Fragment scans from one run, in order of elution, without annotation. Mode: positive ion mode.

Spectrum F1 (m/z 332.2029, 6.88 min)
strong (>30%): 332.203 207.063 154.061
medium (5-30%): 285.260 238.067 239.070 140.038 141.123 214.087 283.265 314.285 259.088 263.077 237.089 330.033
weak (<5%): 293.079

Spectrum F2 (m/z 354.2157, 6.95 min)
strong (>30%): 354.216 182.068 307.104
medium (5-30%): 267.084 226.093 123.040 167.068 253.053 241.050 219.052 213.088 320.205 284.261 283.284 331.305 177.021 272.884 281.087 336.143 245.070 293.098 263.077

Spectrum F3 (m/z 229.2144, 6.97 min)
strong (>30%): 121.101 118.096

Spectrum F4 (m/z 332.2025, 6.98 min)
strong (>30%): 332.203 293.090
medium (5-30%): 213.081 249.065 283.259 191.073 193.033 233.075 212.080 151.094 175.025 237.056 251.204 301.179 95.014 189.045 137.137 284.265 160.069 170.066 279.170 219.055

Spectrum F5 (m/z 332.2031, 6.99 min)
strong (>30%): 332.199 160.053
medium (5-30%): 182.071 283.256 213.094 301.690 321.139 211.055 263.075 303.186 146.960 321.186 147.054 264.125 269.274 107.050 313.202
weak (<5%): 95.085 248.807

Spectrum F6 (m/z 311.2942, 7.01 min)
strong (>30%): 263.074 191.068 295.220 281.091 243.057 293.099 309.208

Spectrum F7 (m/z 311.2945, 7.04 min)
strong (>30%): 141.162 299.089 275.271 293.145 133.094 155.107 229.247 167.032

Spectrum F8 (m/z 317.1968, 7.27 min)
strong (>30%): 317.198 283.261 263.089
medium (5-30%): 219.051 198.084 307.098 207.054 121.047 233.067 145.049 284.265 181.039
weak (<5%): 167.063 176.030 189.071 281.264 176.968 265.088 287.080 125.129 247.092 189.042

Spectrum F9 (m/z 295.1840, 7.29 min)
strong (>30%): 295.184 176.069
medium (5-30%): 263.081 283.268 154.054 219.050 237.063 175.024 175.995 145.060 167.062
weak (<5%): 171.032 194.039 219.082 245.122 252.201 289.091 261.060 112.993 205.024 145.014 189.044

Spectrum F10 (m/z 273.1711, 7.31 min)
strong (>30%): 154.055 273.170 263.077
medium (5-30%): 219.057 212.917 163.026

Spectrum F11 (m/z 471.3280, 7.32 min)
strong (>30%): 471.327
medium (5-30%): 263.080 295.189 311.303 386.153 309.194 285.123 133.088 266.179 205.105 469.295 212.072 469.351 357.130 435.218 355.303 427.365 249.059 401.266 448.075 204.236
weak (<5%): 270.170

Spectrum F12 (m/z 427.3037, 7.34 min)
strong (>30%): 425.288 427.302 80.951 329.886 274.216 425.246 351.310 353.224 425.342 135.070 95.084 263.089
medium (5-30%): 267.260 409.277 221.058 265.253 425.194 243.081 244.195

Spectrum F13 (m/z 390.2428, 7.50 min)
strong (>30%): 311.290 182.066 337.220 307.107 371.234 226.100 259.106 280.089 331.153 302.104 237.062 293.087 277.094 388.393 247.089
medium (5-30%): 263.081 352.849 377.148 367.785 174.201

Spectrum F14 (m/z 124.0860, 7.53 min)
strong (>30%): 124.086
medium (5-30%): 124.035
weak (<5%): 124.058 123.089

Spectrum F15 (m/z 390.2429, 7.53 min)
strong (>30%): 390.245
medium (5-30%): 173.067 346.219 251.149 354.293 263.079 371.369 374.264 277.091 311.302 184.886 205.037 254.885
weak (<5%): 293.098

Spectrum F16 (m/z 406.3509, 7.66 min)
strong (>30%): 283.265
medium (5-30%): 284.266 389.329
weak (<5%): 171.018 404.339 290.932 318.092 267.268 390.327 119.029 264.150 282.329 286.046 150.958

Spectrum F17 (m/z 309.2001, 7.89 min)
strong (>30%): 309.202 176.069
medium (5-30%): 307.112 263.081 109.100 258.858 201.044 261.992
weak (<5%): 220.102 277.865 154.103 124.103

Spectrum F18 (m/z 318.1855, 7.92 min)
strong (>30%): 318.186 83.085 311.285 237.026 277.213 299.161 148.971 110.102 173.136
medium (5-30%): 212.088 293.909 146.996 261.039

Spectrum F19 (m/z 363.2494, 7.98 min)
strong (>30%): 363.251
medium (5-30%): 251.124 117.089 361.223 276.868 165.074 345.217 195.125 184.902
weak (<5%): 357.074 341.237 252.144

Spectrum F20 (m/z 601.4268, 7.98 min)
strong (>30%): 601.426 599.414
weak (<5%): 599.528 101.064 87.044 395.318 450.722 365.340 237.222 282.979 173.135 188.104 163.148 283.245 488.256 256.173 364.985 287.143 557.369 580.950 219.131 303.208

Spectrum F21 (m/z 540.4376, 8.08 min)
strong (>30%): 540.442
medium (5-30%): 282.277 123.116 538.291 390.299 214.193 320.227 387.350 138.138 404.312 452.346 520.523 338.756 522.443 423.331 430.727 149.133 240.146 137.135 254.172 133.068 470.364

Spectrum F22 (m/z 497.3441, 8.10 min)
strong (>30%): 497.343
weak (<5%): 495.539 222.924 81.071 495.358 314.802 230.100 158.968 494.463 236.202 357.829 450.395 282.826 284.816 453.461

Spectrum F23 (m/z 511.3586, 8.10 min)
strong (>30%): 511.359
medium (5-30%): 509.386 463.240 355.836 261.104 509.339 487.697 509.812 317.998 419.775 297.925 335.894 508.383 493.378 509.418 506.385 394.719 465.703 339.133
weak (<5%): 336.343

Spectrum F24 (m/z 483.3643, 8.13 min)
strong (>30%): 483.360
medium (5-30%): 405.339 192.008 481.268 481.380 89.061 95.045 80.951 297.948 175.136 481.340 99.042 419.216 462.265 244.883 198.181 422.724 361.343
weak (<5%): 195.809 461.056

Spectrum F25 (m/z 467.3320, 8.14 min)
strong (>30%): 467.339
medium (5-30%): 233.905 398.906 402.243 398.227 350.269 132.993 446.256 407.001
weak (<5%): 437.865 163.073

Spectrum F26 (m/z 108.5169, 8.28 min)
strong (>30%): 108.051 108.076

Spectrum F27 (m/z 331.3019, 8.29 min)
strong (>30%): 331.299 313.290 184.891
medium (5-30%): 284.813 311.869 234.844 314.295 288.868 329.230 297.282 329.194 162.909

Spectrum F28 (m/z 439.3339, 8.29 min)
strong (>30%): 439.336
medium (5-30%): 105.072 301.183 405.341 381.776 422.718 131.084
weak (<5%): 437.355 139.072 156.976 227.200 322.858 365.290 437.312 162.906 356.823 437.224 316.848

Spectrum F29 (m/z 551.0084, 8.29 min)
strong (>30%): 536.998 549.377 540.495 528.137 283.275 411.334 131.040
medium (5-30%): 549.442 163.905 539.491 311.308 229.187 324.833 527.995 538.502 530.396 538.021 309.967 278.279 115.107 548.435 297.279

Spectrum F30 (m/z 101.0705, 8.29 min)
strong (>30%): 101.071
medium (5-30%): 100.078

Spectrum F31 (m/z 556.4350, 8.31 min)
strong (>30%): 556.435 308.217 514.330 213.165
medium (5-30%): 554.504 469.721 272.122 285.813 178.169 342.786 554.451 393.205 109.112 331.975 352.804 402.745 489.924 325.298 426.753 537.498 290.209 299.251

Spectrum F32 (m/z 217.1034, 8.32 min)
strong (>30%): 217.105
medium (5-30%): 177.950 200.925 134.070

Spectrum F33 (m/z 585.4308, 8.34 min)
strong (>30%): 585.435
medium (5-30%): 204.074
weak (<5%): 570.946 197.081 321.207 322.100 161.136 411.361 550.694 582.322 583.670 240.181 388.808 296.151 523.958 583.419 266.266 342.285 342.344 239.128 180.914 582.397

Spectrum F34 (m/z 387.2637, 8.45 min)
strong (>30%): 385.229 371.224 385.307 223.860 343.136 137.088 299.066 184.882

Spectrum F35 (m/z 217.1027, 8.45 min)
strong (>30%): 217.106
medium (5-30%): 216.108 216.129

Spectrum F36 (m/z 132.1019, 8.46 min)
strong (>30%): 115.963 132.098 117.960 111.021 112.025
medium (5-30%): 100.958 98.962

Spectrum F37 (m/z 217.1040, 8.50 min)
strong (>30%): 217.101
medium (5-30%): 80.960

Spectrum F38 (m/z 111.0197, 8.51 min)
strong (>30%): 94.039

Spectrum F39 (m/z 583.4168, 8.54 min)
strong (>30%): 583.418
medium (5-30%): 580.452
weak (<5%): 581.452 312.300 89.061 287.250 344.730 581.877 278.103 248.896 161.022 581.372 581.562 522.435 395.292 466.876 213.165 564.697 564.564 568.504 438.232 341.301

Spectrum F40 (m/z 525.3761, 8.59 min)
strong (>30%): 525.375 190.905 118.093 509.411 358.747 297.100 506.482 523.360
medium (5-30%): 329.240 155.109 191.902 300.295 309.257 499.141 391.327 205.082 225.166 447.412 340.834 354.045 446.365 522.410

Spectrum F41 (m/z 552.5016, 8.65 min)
strong (>30%): 550.633 117.957 538.502 367.450 269.030 384.956 175.037 552.508 537.538 491.505 259.933 163.075 371.217 363.954 171.134 324.334 349.854 236.233 282.276 111.117 133.084 334.276

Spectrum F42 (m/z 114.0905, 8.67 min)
strong (>30%): 114.092 114.119

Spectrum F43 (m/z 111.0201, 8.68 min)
strong (>30%): 97.015 91.037

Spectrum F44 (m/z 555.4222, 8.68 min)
strong (>30%): 555.422
medium (5-30%): 553.411 118.962
weak (<5%): 297.281 282.277 483.380 177.111 356.070 298.078 227.180 416.741 115.962 248.854 158.123 184.883 297.248 421.357 539.993 250.258 553.514 522.435 552.522

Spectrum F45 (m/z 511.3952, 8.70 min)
strong (>30%): 511.396
weak (<5%): 507.504 239.162 222.067 433.397 323.101 341.324 182.992 204.173 466.001 508.404 509.503 447.782 263.204 325.805 483.807 377.149 481.342 503.741 509.359 504.201 242.876

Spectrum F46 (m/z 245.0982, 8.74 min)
strong (>30%): 245.102
medium (5-30%): 189.993 172.047 164.040 82.881

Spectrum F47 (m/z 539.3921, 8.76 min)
strong (>30%): 539.397 282.280 537.537
medium (5-30%): 537.427 537.388 193.126 298.172 280.986 299.299 369.208 312.297 326.306 255.207 159.113 255.116 284.171 191.164 464.363 283.281 521.502 207.097 262.946

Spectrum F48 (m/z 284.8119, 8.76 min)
strong (>30%): 279.903 245.887 283.168 271.890
medium (5-30%): 140.147 111.114 283.283 251.907 233.927 267.264 283.111 220.956

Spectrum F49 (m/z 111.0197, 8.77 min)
strong (>30%): 99.949 109.018 91.942

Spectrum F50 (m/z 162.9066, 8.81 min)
strong (>30%): 162.903 146.095

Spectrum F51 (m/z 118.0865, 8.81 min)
strong (>30%): 118.087
medium (5-30%): 115.522

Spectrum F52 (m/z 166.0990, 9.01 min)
strong (>30%): 125.078
medium (5-30%): 125.131

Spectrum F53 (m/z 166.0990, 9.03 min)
strong (>30%): 166.100
medium (5-30%): 149.066 108.896

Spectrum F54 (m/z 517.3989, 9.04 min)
strong (>30%): 517.400 290.830
medium (5-30%): 203.959 190.933 159.093 515.323 247.049 176.990 515.403 338.215 350.884 190.902 192.898
weak (<5%): 353.108 437.258 209.186 300.228

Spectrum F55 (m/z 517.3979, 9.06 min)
strong (>30%): 517.397
medium (5-30%): 290.834 182.080 323.156 190.898 264.174 268.838 299.057 191.902 515.455
weak (<5%): 177.110 503.300 515.408 483.435 514.424 353.683

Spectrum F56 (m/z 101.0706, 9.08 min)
strong (>30%): 101.071
weak (<5%): 89.099

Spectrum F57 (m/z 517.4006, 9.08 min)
strong (>30%): 517.406 309.834
medium (5-30%): 157.081 390.759 253.148 514.971 309.276 514.379 208.910 325.311 457.064 353.890 485.303 312.226 191.942 285.093
weak (<5%): 354.971 215.800

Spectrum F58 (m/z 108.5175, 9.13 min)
strong (>30%): 107.972

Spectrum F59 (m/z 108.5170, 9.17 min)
strong (>30%): 99.512

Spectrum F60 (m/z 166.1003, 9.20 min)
strong (>30%): 166.096
medium (5-30%): 125.074 124.089

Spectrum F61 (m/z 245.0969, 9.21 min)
strong (>30%): 245.095
medium (5-30%): 176.066 154.071 187.004 175.115
weak (<5%): 243.100

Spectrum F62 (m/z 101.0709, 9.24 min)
strong (>30%): 101.072
medium (5-30%): 101.109

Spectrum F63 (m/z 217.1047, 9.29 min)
strong (>30%): 217.104
medium (5-30%): 80.947 90.976 193.964
weak (<5%): 82.955

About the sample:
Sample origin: Homo sapiens
Acquired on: maXis
Extract: ethanol-water 1:1
Material: facial skin swab
Clinical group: healthy
Method: C18 reverse phase, ESI positive, maXis
Title: Shiseido skin samples
Tags: skin, beauty products
